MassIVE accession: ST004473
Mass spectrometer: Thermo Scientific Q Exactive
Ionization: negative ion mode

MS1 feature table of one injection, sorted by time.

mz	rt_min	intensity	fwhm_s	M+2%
129.056	13.37	7.6e5	176	-
166.975	13.37	3.6e5	15	-
174.088	13.40	1.6e6	12	-
75.009	13.40	1.3e6	317	-
131.083	13.40	1.1e6	10	-
540.054	13.40	5.9e5	10	-
318.096	13.43	4.0e5	8	-
117.929	13.45	2.5e5	51	-
275.078	13.45	2.1e5	12	-
275.125	13.48	9.0e5	10	-
445.053	13.48	7.9e5	8	-
187.109	13.48	2.5e5	12	-
652.171	13.48	2.4e5	8	-
640.104	13.51	1.4e6	7	-
158.939	13.51	9.3e5	7	-
335.025	13.51	9.3e5	8	-
668.564	13.51	8.8e5	8	-
667.566	13.51	8.7e5	7	-
689.047	13.51	7.7e5	11	56
633.127	13.51	5.9e5	8	-
344.020	13.51	4.0e5	8	-
306.068	13.51	3.5e5	8	-
279.022	13.51	2.9e5	11	-
650.096	13.51	2.5e5	7	-
546.073	13.51	2.4e5	8	-
322.045	13.51	2.3e5	8	-
481.001	13.54	1.7e6	11	43
742.069	13.54	1.5e6	11	6
259.023	13.54	8.5e5	14	-
541.022	13.54	8.3e5	11	53
586.527	13.54	5.5e5	7	-
402.995	13.54	4.7e5	20	-
703.041	13.54	2.9e5	8	-
705.038	13.54	2.3e5	7	-
575.032	13.54	2.2e5	7	-
289.033	13.54	2.1e5	9	-
265.043	13.57	1.5e6	12	-
201.026	13.57	6.0e5	57	21
132.982	13.57	3.5e5	36	-
362.051	13.57	3.0e5	9	-
262.033	13.57	2.7e5	12	-
174.992	13.59	9.8e5	63	-
466.107	13.59	8.0e5	9	-
252.491	13.59	4.4e5	19	-
527.971	13.59	3.7e5	11	-
293.486	13.59	3.1e5	11	-
587.979	13.59	3.0e5	12	-
263.475	13.59	2.0e5	14	-
239.017	13.63	1.5e6	21	8
111.009	13.63	1.1e6	14	10
96.932	13.63	2.9e5	5	-
482.962	13.66	7.7e5	17	-
187.996	13.66	6.6e5	26	-
106.041	13.66	5.5e5	7	-
765.041	13.66	3.0e5	10	43
442.017	13.66	2.7e5	17	-
209.030	13.66	2.1e5	46	-
709.122	13.66	2.1e5	10	-
277.033	13.69	1.2e6	10	-
603.966	13.69	7.7e5	13	-
197.895	13.69	6.5e5	34	-
254.959	13.69	5.3e5	17	-
184.986	13.69	3.1e5	24	-
296.983	13.69	2.9e5	24	-
194.901	13.69	2.5e5	34	-
336.994	13.69	2.3e5	15	-
97.006	13.71	1.1e6	8	-
96.932	13.71	6.3e5	6	-
78.937	13.71	5.0e5	14	-
523.999	13.71	2.1e5	13	-
96.933	13.74	1.2e6	19	-
194.861	13.74	5.5e5	7	-
586.854	13.74	3.5e5	14	-
80.963	13.74	3.4e5	21	-
178.940	13.74	2.5e5	17	-
98.956	13.74	2.2e5	22	-
176.862	13.74	2.1e5	21	-
132.946	13.77	1.3e6	22	-
158.925	13.77	1.1e6	17	-
334.880	13.77	3.3e5	39	-
414.846	13.77	2.7e5	15	-
88.988	13.77	2.5e5	82	-
451.126	13.80	1.5e6	14	-
413.171	13.80	1.4e6	14	-
412.883	13.80	1.2e6	19	-
488.877	13.80	8.5e5	14	-
198.918	13.80	7.2e5	25	-
159.965	13.80	6.8e5	115	-
512.823	13.80	5.3e5	15	-
549.103	13.80	5.0e5	10	-
510.859	13.80	4.8e5	21	-
134.943	13.80	4.8e5	24	-
97.974	13.80	3.7e5	21	-
610.800	13.80	2.8e5	15	-
521.983	13.80	2.4e5	24	-
608.836	13.80	2.3e5	19	-
450.123	13.80	2.2e5	14	-
412.167	13.80	2.2e5	15	-
353.150	13.83	1.2e6	12	-
97.006	13.83	1.1e6	15	-
